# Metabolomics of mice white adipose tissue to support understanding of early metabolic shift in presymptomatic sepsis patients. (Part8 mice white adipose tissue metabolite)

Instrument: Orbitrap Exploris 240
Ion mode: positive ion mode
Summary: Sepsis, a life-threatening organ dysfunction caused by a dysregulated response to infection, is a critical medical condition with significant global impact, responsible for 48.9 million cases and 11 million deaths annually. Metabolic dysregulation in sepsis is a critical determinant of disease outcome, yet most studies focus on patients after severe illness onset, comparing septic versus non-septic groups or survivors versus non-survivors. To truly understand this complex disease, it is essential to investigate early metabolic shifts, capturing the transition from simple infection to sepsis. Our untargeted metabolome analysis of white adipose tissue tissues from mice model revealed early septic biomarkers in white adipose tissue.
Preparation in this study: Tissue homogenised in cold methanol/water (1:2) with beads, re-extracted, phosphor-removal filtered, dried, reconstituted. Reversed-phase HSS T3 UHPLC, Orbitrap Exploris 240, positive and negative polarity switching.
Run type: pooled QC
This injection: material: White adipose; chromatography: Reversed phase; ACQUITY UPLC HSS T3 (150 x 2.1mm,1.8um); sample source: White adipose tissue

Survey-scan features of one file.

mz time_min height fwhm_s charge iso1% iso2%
244.093 3.35 1.9e6 6 1 10 1
117.959 3.45 1.6e6 7 - - -
86.096 3.81 1.2e6 2 1 8 -
132.102 3.83 1.8e6 3 1 7 -
116.107 3.85 1.8e6 5 1 7 -
117.959 4.00 1.4e6 8 1 3 -
142.165 4.02 1.9e7 5 1 7 1
96.159 4.02 1.0e7 3 1 5 -
141.158 4.04 2.9e6 6 - - -
95.153 4.04 1.6e6 6 1 4 2
118.086 4.08 1.0e6 15 - - -
118.086 4.14 1.1e6 38 - - -
117.959 4.15 1.5e6 18 - - -
132.102 4.19 5.0e6 5 1 6 -
86.096 4.21 3.6e6 6 1 6 -
222.112 4.24 3.9e6 5 1 13 -
80.049 4.25 2.0e6 5 - - -
137.046 4.29 3.4e7 4 1 6 -
159.028 4.29 2.3e6 4 1 6 -
273.084 4.29 1.1e6 3 1 14 -
224.128 4.30 2.4e7 6 1 13 1
80.049 4.30 2.7e6 5 1 5 -
248.149 4.32 2.3e6 3 1 13 -
117.959 4.39 1.2e6 6 - - -
112.051 4.40 7.9e6 3 - - -
455.188 4.40 2.7e6 3 1 20 -
182.081 4.41 3.6e6 4 1 10 -
165.055 4.42 1.5e6 4 1 11 -
158.154 4.46 2.2e6 3 1 10 -
117.959 4.47 1.1e6 23 - - -
307.083 4.51 3.4e6 3 2 26 -
613.159 4.51 1.4e6 3 1 28 20
202.180 4.52 4.2e7 3 1 12 1
261.144 4.53 1.4e6 3 - - -
248.149 4.55 6.1e6 3 1 12 -
153.041 4.56 2.6e6 3 1 7 -
171.149 4.61 1.9e7 3 1 9 -
113.035 4.61 4.5e6 3 1 5 1
267.059 4.61 3.6e6 3 1 10 -
245.077 4.61 1.3e6 3 1 10 -
112.051 4.70 4.8e6 3 - - -
322.080 4.70 1.5e6 3 - - -
123.055 4.73 8.1e7 3 1 0 -
124.059 4.73 5.1e6 3 1 2 -
185.165 4.74 5.0e6 3 1 12 -
194.118 4.76 8.1e6 7 1 13 1
219.712 4.77 2.6e6 3 2 26 -
218.139 4.78 5.1e6 3 1 11 -
126.066 4.82 1.7e6 3 - - -
117.959 4.91 9.4e5 7 - - -
153.066 4.94 1.1e6 3 1 8 -
203.139 5.01 1.5e6 4 1 9 -
288.203 5.02 2.1e6 4 1 12 -
137.046 5.06 3.5e7 4 1 6 -
269.088 5.06 1.1e7 3 1 11 2
537.168 5.06 8.7e6 3 1 24 6
559.151 5.06 4.8e6 3 1 24 -
307.044 5.06 1.6e6 4 1 12 8
262.165 5.06 1.6e6 3 1 14 -
291.070 5.07 5.1e6 4 1 12 2
118.086 5.08 1.0e6 10 - - -
223.118 5.09 1.1e6 23 1 11 -
284.099 5.11 1.7e6 3 - - -
152.057 5.11 1.4e6 3 - - -
151.096 5.15 3.7e6 3 1 6 -
89.060 5.15 1.3e6 2 1 4 -
137.046 5.18 2.2e7 3 1 5 -
505.179 5.18 2.0e6 2 - - -
291.049 5.18 1.0e6 3 1 12 -
253.093 5.18 9.9e5 3 - - -
132.958 5.18 9.8e5 19 - - -
275.075 5.19 4.0e6 3 1 10 -
601.032 5.21 1.2e6 3 3 92 -
152.057 5.22 1.9e6 2 - - -
208.133 5.23 1.3e6 5 1 13 -
189.123 5.24 1.1e6 3 - - -
152.057 5.25 2.0e7 3 1 6 -
268.104 5.25 4.6e6 3 1 11 -
290.086 5.25 2.5e6 3 1 10 -
118.086 5.25 9.9e5 9 - - -
282.114 5.27 2.1e6 4 2 27 -
217.155 5.32 1.6e6 3 1 11 -
153.041 5.33 5.7e6 3 1 6 -
285.083 5.33 3.7e6 3 1 11 -
558.333 5.33 1.3e6 3 3 90 -
302.196 5.33 1.0e6 3 1 14 -
346.091 5.34 1.9e7 3 1 12 2
307.065 5.34 2.1e6 3 1 11 -
268.104 5.39 8.6e6 3 1 11 -
118.086 5.39 1.0e6 15 - - -
243.183 5.41 8.7e6 3 2 28 -
485.359 5.41 2.0e6 3 1 27 -
225.087 5.44 1.3e6 3 1 11 -
164.074 5.45 4.2e6 3 1 6 3
104.053 5.45 1.1e6 3 - - -
252.109 5.46 1.5e7 3 1 11 1
136.062 5.46 3.2e6 3 1 6 -
147.047 5.46 1.1e6 3 1 7 -
127.125 5.51 9.8e6 2 1 16 2
157.110 5.51 2.3e6 3 1 8 -
274.061 5.51 1.3e6 4 1 18 11
174.136 5.53 1.5e8 3 1 9 1
128.131 5.53 4.9e7 3 1 8 -
173.130 5.53 9.6e6 3 - - -
127.050 5.53 3.4e6 3 1 5 -
196.118 5.53 3.3e6 3 1 10 -
574.313 5.53 2.0e6 3 1 32 -
401.185 5.53 1.2e6 3 1 14 19
416.227 5.53 1.2e6 3 1 17 -
573.306 5.53 1.1e6 3 - - -
156.104 5.53 1.1e6 3 - - -
746.435 5.53 9.9e5 3 1 38 -
265.079 5.54 5.6e6 4 1 10 2
232.154 5.54 2.0e6 3 1 10 -
322.187 5.55 1.4e6 3 1 16 -
166.086 5.57 1.8e7 3 1 10 -
120.081 5.57 1.1e7 3 1 8 -
232.154 5.62 3.4e6 3 1 12 -
359.104 5.63 1.1e6 3 1 11 -
243.183 5.64 1.1e7 3 2 30 -
485.359 5.64 1.7e6 3 1 28 6
316.212 5.64 1.5e6 3 - - -
302.196 5.66 2.7e6 3 1 15 -
195.123 5.67 1.1e7 3 1 9 1
89.060 5.67 1.3e6 3 1 4 -
133.086 5.67 1.2e6 3 1 6 -
317.210 5.68 1.3e6 3 3 49 -
219.134 5.68 1.0e6 3 - - -
384.772 5.75 2.7e6 3 2 45 -
260.160 5.79 1.4e6 3 1 11 -
132.958 5.79 1.2e6 45 - - -
220.118 5.80 1.9e7 3 1 10 1
242.100 5.80 2.0e6 3 1 9 -
206.139 5.82 2.1e6 3 1 10 -
221.170 5.83 1.1e6 3 2 26 -
203.139 5.87 2.0e6 3 1 10 -
384.772 5.89 2.9e6 3 2 45 -
233.150 5.89 1.3e6 3 1 9 -
256.850 5.89 1.1e6 3 3 45 -
316.212 5.90 1.1e7 3 1 18 2
253.128 5.91 9.7e5 3 - - -
152.071 5.94 2.8e6 3 1 9 -
393.225 5.95 9.6e5 3 1 23 -
203.139 6.00 1.4e6 3 - - -
239.149 6.01 1.8e7 3 1 11 1
256.175 6.01 1.5e6 3 1 13 -
133.086 6.01 1.1e6 3 - - -
408.253 6.04 1.3e6 3 2 42 -
235.111 6.05 1.0e6 3 1 10 -
563.666 6.09 1.2e6 3 3 94 -
300.199 6.10 2.3e6 4 2 35 -
599.390 6.10 1.3e6 4 1 34 7
231.170 6.12 1.4e6 6 1 11 -
146.118 6.14 3.8e6 3 1 7 -
86.096 6.14 2.0e6 3 - - -
188.071 6.15 4.7e6 3 - - -
159.065 6.15 3.5e6 4 1 8 -
205.097 6.15 2.5e6 3 1 13 -
316.212 6.16 1.9e7 3 1 18 2
708.077 6.17 3.7e6 3 3 117 -
531.560 6.17 2.4e6 3 - - -
531.309 6.17 1.8e6 3 2 87 -
117.055 6.19 1.5e6 4 - - -
237.123 6.20 1.6e6 3 1 12 -
267.134 6.20 1.5e6 3 1 14 -
146.118 6.21 7.3e6 3 1 8 -
155.154 6.21 7.3e6 3 1 10 -
86.096 6.21 3.1e6 3 1 5 -
300.200 6.22 8.7e6 3 1 9 -
283.175 6.22 7.0e6 3 1 13 -
599.390 6.22 1.7e6 3 1 36 -
300.700 6.22 1.4e6 3 2 54 -
246.170 6.28 3.4e6 3 1 12 -
441.788 6.31 2.1e6 3 2 49 -
231.170 6.32 6.9e6 3 1 12 1
237.123 6.34 1.2e6 3 - - -
130.159 6.36 2.4e6 3 1 8 -
344.228 6.37 6.0e6 3 1 15 2
114.091 6.37 4.4e6 3 1 6 -
327.201 6.37 1.9e6 3 1 16 -
272.186 6.39 1.4e6 3 1 15 -
180.102 6.41 4.5e6 3 1 11 -
120.081 6.41 1.5e6 3 - - -
149.074 6.42 3.4e6 3 - - -
301.119 6.42 2.4e6 3 1 12 -
261.127 6.42 2.2e6 3 1 12 -
279.137 6.42 1.3e6 3 1 13 -
402.233 6.42 1.0e6 3 1 18 -
512.300 6.45 2.0e6 3 3 85 -
295.165 6.45 1.6e6 3 - - -
234.134 6.46 6.2e6 3 1 11 -
576.650 6.46 1.7e6 3 3 100 -
256.116 6.46 1.4e6 3 - - -
388.254 6.48 7.8e6 3 1 20 3
245.186 6.48 1.2e6 3 - - -
263.142 6.50 1.2e6 3 1 11 -
458.309 6.50 1.1e6 3 1 20 -
227.175 6.51 3.2e6 3 1 13 -
265.155 6.52 5.5e6 3 1 15 -
432.281 6.58 4.2e6 3 1 20 -
385.136 6.59 7.5e6 3 2 41 -
245.186 6.60 3.0e6 3 1 12 -
331.989 6.61 1.0e6 3 3 60 -
401.287 6.62 1.0e6 3 - - -
476.306 6.66 5.1e6 3 1 20 -
238.099 6.67 8.2e8 3 1 14 32
207.057 6.67 9.4e6 3 1 13 28
220.089 6.67 4.0e6 3 1 14 32
125.016 6.67 3.7e6 3 - - -
179.062 6.67 2.4e6 3 - - -
240.080 6.67 1.8e6 4 - - -
127.013 6.67 9.9e5 3 - - -
430.243 6.68 8.7e6 3 1 25 -
202.078 6.68 1.6e6 3 - - -
828.960 6.68 1.5e6 3 2 75 -
829.211 6.68 1.0e6 3 - - -
221.111 6.69 1.9e7 3 1 13 4
245.186 6.69 2.0e6 3 - - -
224.084 6.70 1.7e6 3 - - -
520.333 6.72 3.4e6 3 1 24 -
357.215 6.74 9.9e5 3 2 37 -
279.170 6.77 2.3e6 3 - - -
564.359 6.78 2.2e6 3 1 24 -
249.127 6.80 1.8e6 3 1 10 -
170.118 6.84 4.2e6 3 1 9 -
210.110 6.84 1.7e6 3 - - -
608.386 6.84 1.2e6 3 1 32 -
279.170 6.85 3.8e6 3 1 15 -
172.133 6.87 2.5e6 5 1 9 -
226.141 6.87 1.5e6 4 1 11 -
155.107 6.87 1.3e6 5 1 10 -
194.115 6.87 1.0e6 4 - - -
159.065 6.90 5.8e6 3 1 8 -
236.113 6.90 4.4e6 3 1 10 -
267.132 6.90 2.2e6 3 - - -
200.128 6.90 1.7e6 3 - - -
217.107 6.92 8.8e6 3 1 11 -
245.186 6.92 3.3e6 3 1 12 -
350.208 6.94 1.8e6 3 - - -
502.785 6.94 1.3e6 3 2 54 -
276.181 6.95 1.2e6 3 - - -
826.935 7.00 3.3e6 3 - - -
826.852 7.00 3.3e6 3 - - -
826.769 7.00 3.2e6 3 - - -
763.326 7.00 3.2e6 3 - - -
763.402 7.00 2.9e6 3 1 8 -
763.479 7.00 2.8e6 3 - - -
763.249 7.00 2.8e6 3 - - -
763.556 7.00 2.2e6 3 - - -
826.686 7.00 2.1e6 3 3 128 -
763.172 7.00 2.0e6 3 - - -
827.101 7.00 2.0e6 4 - - -
902.020 7.00 1.7e6 3 - - -
708.874 7.00 1.6e6 3 - - -
763.633 7.00 1.6e6 3 - - -
708.946 7.00 1.5e6 3 - - -
827.184 7.00 1.5e6 3 - - -
901.928 7.00 1.4e6 3 - - -
320.207 7.00 1.3e6 3 - - -
902.110 7.00 1.3e6 3 - - -
708.803 7.00 1.3e6 3 - - -
709.018 7.00 1.1e6 3 - - -
901.837 7.00 1.1e6 4 - - -
902.201 7.00 1.1e6 3 - - -
763.096 7.00 1.1e6 3 - - -
763.710 7.00 1.1e6 3 - - -
901.747 7.00 1.1e6 3 - - -
344.255 7.00 9.7e5 3 - - -
709.089 7.00 9.6e5 3 - - -
423.275 7.01 1.1e6 3 2 43 -
113.060 7.01 1.0e6 3 - - -
529.330 7.04 1.7e6 3 2 57 -
445.288 7.04 1.1e6 3 2 38 -
467.302 7.07 1.0e6 3 2 47 -
489.315 7.09 9.4e5 3 2 47 -
259.202 7.10 1.6e6 4 1 12 -
241.204 7.11 2.6e6 3 2 30 -
533.341 7.13 1.1e6 3 2 50 -
159.065 7.14 2.4e6 4 1 10 -
352.160 7.15 2.6e7 3 1 14 2
275.113 7.15 1.3e7 3 1 13 2
357.116 7.15 5.1e6 3 1 15 -
555.354 7.15 1.1e6 3 2 55 -
321.131 7.17 1.3e6 3 - - -
209.201 7.18 5.9e6 3 1 14 -
218.211 7.21 4.5e6 3 1 12 -
251.185 7.21 2.5e6 5 1 12 -
293.186 7.22 1.4e6 3 1 16 -
103.039 7.24 1.1e6 3 - - -
177.112 7.24 1.1e6 3 - - -
199.094 7.24 9.9e5 3 - - -
183.078 7.25 3.2e6 3 1 7 -
155.047 7.25 1.2e6 3 - - -
488.158 7.26 1.2e6 4 2 47 -
161.096 7.27 3.2e6 3 1 12 -
181.071 7.27 1.1e6 4 - - -
163.060 7.27 9.7e5 4 - - -
231.207 7.28 2.0e6 3 - - -
211.094 7.28 1.2e6 3 - - -
225.043 7.29 3.4e6 3 - - -
265.035 7.29 1.0e6 3 - - -
367.238 7.30 2.4e6 3 1 27 -
163.133 7.32 1.4e7 3 1 9 -
107.070 7.32 5.9e6 3 - - -
89.060 7.32 4.2e6 3 - - -
172.133 7.32 1.9e6 4 - - -
227.125 7.32 1.6e6 4 - - -
101.096 7.32 1.5e6 3 - - -
155.107 7.32 9.9e5 5 - - -
171.149 7.38 3.1e7 3 1 10 -
322.210 7.38 4.3e6 3 - - -
300.228 7.38 3.8e6 3 - - -
255.207 7.38 2.7e6 3 - - -
89.071 7.38 1.4e6 3 - - -
200.165 7.39 5.7e6 3 1 12 -
254.173 7.39 2.9e6 3 - - -
222.146 7.39 2.0e6 3 - - -
183.138 7.39 1.3e6 3 - - -
207.159 7.39 1.2e6 3 - - -
225.043 7.40 2.6e6 3 - - -
95.086 7.40 1.1e6 4 - - -
289.212 7.41 1.1e6 3 - - -
350.181 7.44 1.7e6 3 - - -
796.529 7.44 9.8e5 3 - - -
652.154 7.46 1.0e6 3 - - -
814.689 7.46 9.6e5 3 - - -
309.227 7.47 1.8e6 5 1 15 -
771.036 7.49 4.8e6 3 - - -
770.836 7.49 4.5e6 3 - - -
642.698 7.49 4.4e6 3 - - -
642.531 7.49 4.2e6 3 3 82 -
771.237 7.49 3.4e6 3 - - -
771.438 7.49 2.5e6 3 - - -
770.635 7.49 2.2e6 3 1 48 -
643.032 7.49 2.1e6 3 - - -
642.364 7.49 2.0e6 3 - - -
703.634 7.50 1.9e6 3 2 47 -
703.384 7.50 1.1e6 3 2 136 -
187.126 7.55 9.6e6 3 1 10 -
212.164 7.56 1.1e6 3 - - -
300.278 7.56 1.0e6 3 - - -
214.090 7.57 1.0e7 3 1 11 -
158.027 7.57 2.3e6 3 - - -
236.072 7.57 2.2e6 3 - - -
364.197 7.59 7.6e6 3 1 18 -
369.152 7.59 2.6e6 3 - - -
287.149 7.59 2.2e6 3 - - -
214.180 7.59 1.8e6 3 - - -
347.170 7.59 1.0e6 3 - - -
207.138 7.60 2.5e6 3 - - -
247.130 7.60 1.0e6 3 - - -
203.128 7.61 1.4e6 3 - - -
221.117 7.62 1.8e6 3 - - -
181.122 7.62 1.0e6 3 - - -
246.243 7.65 6.4e6 3 1 15 -
87.080 7.66 8.4e6 4 - - -
683.545 7.66 4.9e6 3 - - -
683.378 7.66 3.8e6 3 3 101 -
820.053 7.66 3.6e6 3 - - -
819.853 7.66 3.0e6 3 1 16 -
87.044 7.66 2.8e6 3 - - -
223.133 7.66 2.8e6 3 - - -
820.253 7.66 2.8e6 3 - - -
683.879 7.66 2.7e6 3 - - -
820.454 7.66 1.7e6 3 - - -
683.211 7.66 1.7e6 3 1 37 -
205.143 7.66 1.4e6 3 - - -
205.122 7.66 1.3e6 3 - - -
381.254 7.66 1.3e6 3 - - -
819.652 7.66 1.2e6 3 1 66 -
257.222 7.67 1.3e6 3 - - -
332.161 7.68 2.6e6 3 1 16 -
384.296 7.68 1.0e6 5 1 21 -
163.075 7.69 1.2e6 3 - - -
259.238 7.71 1.8e6 3 - - -
226.180 7.72 1.3e7 3 1 13 -
244.191 7.72 5.1e6 3 1 14 -
251.128 7.72 2.2e6 3 1 15 -
217.122 7.72 2.2e6 3 - - -
266.173 7.72 1.9e6 3 - - -
299.062 7.73 3.4e6 3 - - -
233.117 7.73 2.3e6 4 - - -
495.224 7.73 1.4e6 3 - - -
378.212 7.73 1.4e6 2 - - -
221.117 7.73 1.2e6 3 - - -
339.054 7.73 1.0e6 3 - - -
304.175 7.75 1.5e6 3 - - -
113.060 7.75 1.5e6 3 - - -
228.196 7.76 7.7e7 3 1 14 1
250.178 7.76 2.7e7 3 1 13 -
163.112 7.76 2.3e7 3 1 12 -
282.204 7.76 1.6e7 3 1 16 -
211.169 7.76 6.3e6 3 1 15 -
193.159 7.76 6.1e6 3 1 13 -
135.080 7.76 3.8e6 3 - - -
175.148 7.76 3.4e6 3 1 14 -
266.152 7.76 2.6e6 3 1 16 -
229.180 7.76 2.6e6 3 1 14 -
107.049 7.76 2.0e6 3 - - -
149.023 7.76 1.6e6 4 - - -
